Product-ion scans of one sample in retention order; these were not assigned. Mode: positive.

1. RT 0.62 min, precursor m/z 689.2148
* 154.054=1024
* 331.025=453
* 365.104=1277
* 527.157=908
* 620.666=573
* 689.211=10000

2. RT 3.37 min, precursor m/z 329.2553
* 118.087=10000
* 170.154=2395
* 212.176=5781

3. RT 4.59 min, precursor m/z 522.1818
* 323.210=845
* 404.281=2129
* 440.258=4175
* 442.255=1511
* 484.207=601
* 486.205=1819
* 522.182=10000

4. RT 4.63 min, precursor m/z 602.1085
* 323.211=125
* 324.217=369
* 404.282=649
* 440.258=868
* 442.257=158
* 484.206=944
* 486.205=670
* 520.185=1936
* 522.182=2854
* 564.133=140
* 566.132=1521
* 602.109=10000

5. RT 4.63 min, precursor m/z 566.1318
* 136.062=280
* 232.892=172
* 233.803=244
* 287.235=164
* 311.295=190
* 404.286=269
* 484.208=1722
* 486.205=1715
* 566.132=10000

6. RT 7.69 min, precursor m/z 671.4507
* 259.131=1493
* 262.923=485
* 335.220=3247
* 359.220=10000
* 377.230=957
* 671.450=8931

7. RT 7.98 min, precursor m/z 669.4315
* 281.112=1153
* 287.196=7827
* 315.191=1201
* 333.201=8628
* 363.191=539
* 381.202=2668
* 399.213=611
* 651.421=1393
* 669.432=10000

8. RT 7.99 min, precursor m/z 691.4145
* 113.911=180
* 281.114=566
* 287.197=475
* 293.109=181
* 303.095=4253
* 309.947=310
* 309.978=247
* 331.186=626
* 333.107=581
* 363.192=207
* 365.208=554
* 383.217=1342
* 387.189=953
* 403.183=201
* 405.200=377
* 489.212=194
* 515.307=996
* 525.294=453
* 543.305=356
* 691.414=10000

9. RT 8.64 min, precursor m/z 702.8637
* 90.977=4292
* 158.964=5317
* 226.952=10000
* 294.939=417
* 362.927=2031
* 430.912=403

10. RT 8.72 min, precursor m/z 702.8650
* 90.977=4172
* 158.964=5234
* 226.952=10000
* 294.939=446
* 362.926=1833

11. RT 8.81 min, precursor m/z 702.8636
* 90.977=4131
* 158.964=4812
* 226.952=10000
* 362.927=1787

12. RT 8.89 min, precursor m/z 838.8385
* 90.977=3118
* 158.964=4041
* 226.952=10000
* 362.928=2122
* 430.912=1642

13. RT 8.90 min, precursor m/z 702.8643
* 90.977=3711
* 158.964=5186
* 226.952=10000
* 294.939=451
* 362.927=1963

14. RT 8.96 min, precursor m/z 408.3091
* 81.019=8794
* 94.027=3059
* 108.042=961
* 122.058=875
* 136.074=1166
* 150.089=1914
* 164.105=1890
* 178.121=1903
* 192.136=1449
* 206.151=1750
* 221.175=2120
* 236.161=927
* 248.162=970
* 250.178=10000
* 266.173=3025
* 406.295=533

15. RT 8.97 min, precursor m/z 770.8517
* 90.977=3796
* 158.964=4727
* 226.952=10000
* 362.926=2256
* 430.912=568

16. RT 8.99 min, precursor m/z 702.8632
* 90.977=4148
* 158.964=5132
* 226.952=10000
* 294.939=455
* 362.926=1647

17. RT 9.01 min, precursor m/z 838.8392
* 90.977=3340
* 158.964=5298
* 226.952=10000
* 294.940=421
* 362.926=2145
* 430.914=1604

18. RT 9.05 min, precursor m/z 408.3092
* 81.019=7124
* 94.027=2888
* 107.864=504
* 122.057=884
* 136.073=769
* 150.089=1899
* 164.105=1588
* 178.121=1732
* 192.136=1525
* 206.152=811
* 208.013=602
* 221.175=1882
* 248.162=782
* 250.178=10000
* 266.173=2311
* 299.746=608
* 309.965=743
* 361.737=578

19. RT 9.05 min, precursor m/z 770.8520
* 90.977=3950
* 158.964=5273
* 226.952=10000
* 362.928=1935
* 430.917=900

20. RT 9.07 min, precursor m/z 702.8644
* 90.977=3911
* 158.964=4653
* 226.952=10000
* 362.925=1654
* 430.913=490

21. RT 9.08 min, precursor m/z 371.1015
* 91.058=7158
* 114.074=618
* 266.999=615
* 268.978=1738
* 285.010=10000
* 299.062=1089
* 303.019=405
* 355.070=4248

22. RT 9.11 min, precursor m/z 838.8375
* 90.977=2810
* 158.964=4609
* 226.952=10000
* 362.926=2673
* 430.914=1473

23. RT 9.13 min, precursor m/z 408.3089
* 81.019=10000
* 94.027=3623
* 95.035=648
* 108.042=1151
* 122.058=849
* 136.073=1414
* 150.089=1993
* 164.105=1896
* 178.121=2081
* 192.136=1759
* 206.152=1974
* 220.168=626
* 221.175=2717
* 236.162=814
* 248.163=704
* 250.178=9771
* 266.172=1606

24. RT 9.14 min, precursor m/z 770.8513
* 90.977=3481
* 158.964=4648
* 226.952=10000
* 362.926=1399
* 430.912=923

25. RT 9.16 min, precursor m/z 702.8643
* 90.977=4229
* 158.964=4766
* 226.952=10000
* 362.926=1619

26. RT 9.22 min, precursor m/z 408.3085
* 81.019=9526
* 94.027=3904
* 108.042=906
* 119.111=545
* 122.058=1307
* 136.073=1437
* 150.089=1617
* 164.105=1816
* 166.180=438
* 178.120=1932
* 192.137=1146
* 206.152=2076
* 221.175=3120
* 236.163=1027
* 248.162=1116
* 250.178=10000
* 266.172=1868
* 278.244=415

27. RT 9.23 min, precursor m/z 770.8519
* 90.977=3540
* 158.964=4187
* 226.952=10000
* 362.926=2046
* 430.916=790

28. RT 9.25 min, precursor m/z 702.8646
* 90.977=3945
* 158.964=5239
* 226.952=10000
* 362.926=1862
* 430.916=407

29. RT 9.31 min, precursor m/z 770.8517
* 90.977=3374
* 158.964=4607
* 226.952=10000
* 362.927=1735
* 430.913=728

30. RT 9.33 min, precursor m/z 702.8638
* 90.977=3748
* 158.964=5054
* 226.952=10000
* 294.940=422
* 362.926=1786

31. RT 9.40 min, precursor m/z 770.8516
* 90.977=3740
* 158.964=4587
* 226.952=10000
* 362.926=1282
* 430.915=790

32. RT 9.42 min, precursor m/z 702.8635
* 90.977=4089
* 158.964=4949
* 226.952=10000
* 362.926=1772

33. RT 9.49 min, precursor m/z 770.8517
* 90.977=3223
* 158.964=4402
* 226.952=10000
* 362.926=2097
* 430.913=635

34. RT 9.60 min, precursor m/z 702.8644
* 90.977=4141
* 158.964=5063
* 226.952=10000
* 294.938=435
* 362.926=1761
* 430.915=459

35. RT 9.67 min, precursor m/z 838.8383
* 90.977=2998
* 158.964=4434
* 226.952=10000
* 362.927=2042
* 430.914=1415

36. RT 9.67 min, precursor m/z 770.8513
* 90.977=3545
* 158.964=4773
* 226.952=10000
* 362.927=2053
* 430.915=977

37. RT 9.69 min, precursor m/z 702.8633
* 90.977=3867
* 158.964=5127
* 226.952=10000
* 294.939=426
* 362.927=1761
* 430.914=478

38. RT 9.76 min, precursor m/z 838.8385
* 90.977=2791
* 158.964=4719
* 226.952=10000
* 294.939=430
* 362.926=2554
* 430.914=1896

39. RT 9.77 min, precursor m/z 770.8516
* 90.977=3464
* 158.964=4570
* 226.952=10000
* 362.926=1697
* 430.913=852

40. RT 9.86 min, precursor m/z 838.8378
* 90.977=2908
* 158.964=4390
* 226.952=10000
* 294.939=414
* 362.926=2126
* 430.914=1812

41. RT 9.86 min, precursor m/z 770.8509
* 90.977=3608
* 158.964=4998
* 226.952=10000
* 362.926=2063
* 430.915=943

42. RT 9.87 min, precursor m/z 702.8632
* 90.977=3892
* 158.964=5103
* 226.952=10000
* 362.926=1667

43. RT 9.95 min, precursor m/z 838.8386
* 90.977=3245
* 158.964=4495
* 226.952=10000
* 294.940=432
* 362.926=2219
* 430.914=1750

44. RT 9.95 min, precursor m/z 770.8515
* 90.977=3794
* 158.964=5190
* 226.952=10000
* 362.926=1621
* 430.913=756

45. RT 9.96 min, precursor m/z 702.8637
* 90.977=4045
* 158.964=5195
* 226.952=10000
* 294.939=415
* 362.926=1744
* 430.915=530

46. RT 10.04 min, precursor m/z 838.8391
* 90.977=3096
* 158.964=4163
* 226.952=10000
* 362.927=2328
* 430.913=1594

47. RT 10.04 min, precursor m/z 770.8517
* 90.977=3806
* 158.964=5190
* 226.952=10000
* 362.927=2100
* 430.915=939

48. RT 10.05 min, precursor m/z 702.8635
* 90.977=3804
* 158.964=4851
* 226.952=10000
* 362.926=1853

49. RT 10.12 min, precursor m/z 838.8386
* 90.977=3113
* 158.964=4568
* 226.952=10000
* 294.939=445
* 362.926=2242
* 430.914=1924

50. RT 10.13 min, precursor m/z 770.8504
* 90.977=3281
* 158.964=4834
* 226.952=10000
* 362.927=1848
* 430.914=793

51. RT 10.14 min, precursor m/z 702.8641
* 90.977=3989
* 158.964=5264
* 226.952=10000
* 294.940=480
* 362.927=1593
* 430.915=407

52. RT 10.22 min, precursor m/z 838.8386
* 90.977=2854
* 158.964=4465
* 226.952=10000
* 294.938=417
* 362.926=2284
* 430.914=1753

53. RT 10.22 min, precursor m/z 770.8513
* 90.977=3408
* 158.964=4431
* 226.952=10000
* 362.926=1842
* 430.913=886

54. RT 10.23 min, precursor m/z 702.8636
* 90.977=4062
* 158.964=4795
* 226.952=10000
* 294.939=412
* 362.926=1831
* 430.914=434

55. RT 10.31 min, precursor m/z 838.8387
* 90.977=3254
* 158.964=4419
* 226.952=10000
* 294.938=415
* 362.927=2468
* 430.914=1711

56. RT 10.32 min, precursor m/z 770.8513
* 90.977=3767
* 158.964=4927
* 226.952=10000
* 362.927=1826
* 430.913=930

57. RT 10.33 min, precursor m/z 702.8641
* 90.977=4224
* 158.964=4929
* 226.952=10000
* 294.939=427
* 362.926=1700

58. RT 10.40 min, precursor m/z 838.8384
* 90.977=2781
* 158.964=4236
* 226.952=10000
* 362.926=2335
* 430.914=1504

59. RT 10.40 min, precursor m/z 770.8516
* 90.977=3933
* 158.964=4978
* 226.952=10000
* 362.927=1786
* 430.914=891

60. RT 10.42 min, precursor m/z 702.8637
* 90.977=3796
* 158.964=5000
* 226.952=10000
* 294.939=432
* 362.927=1632

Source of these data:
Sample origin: Stachytarpheta cayennensis
Acquired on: Q Exactive
Latitude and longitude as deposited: 21.64 N, 158.07 W
Method: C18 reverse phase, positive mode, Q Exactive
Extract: methanol-water (4:1)
Material: plant
Study: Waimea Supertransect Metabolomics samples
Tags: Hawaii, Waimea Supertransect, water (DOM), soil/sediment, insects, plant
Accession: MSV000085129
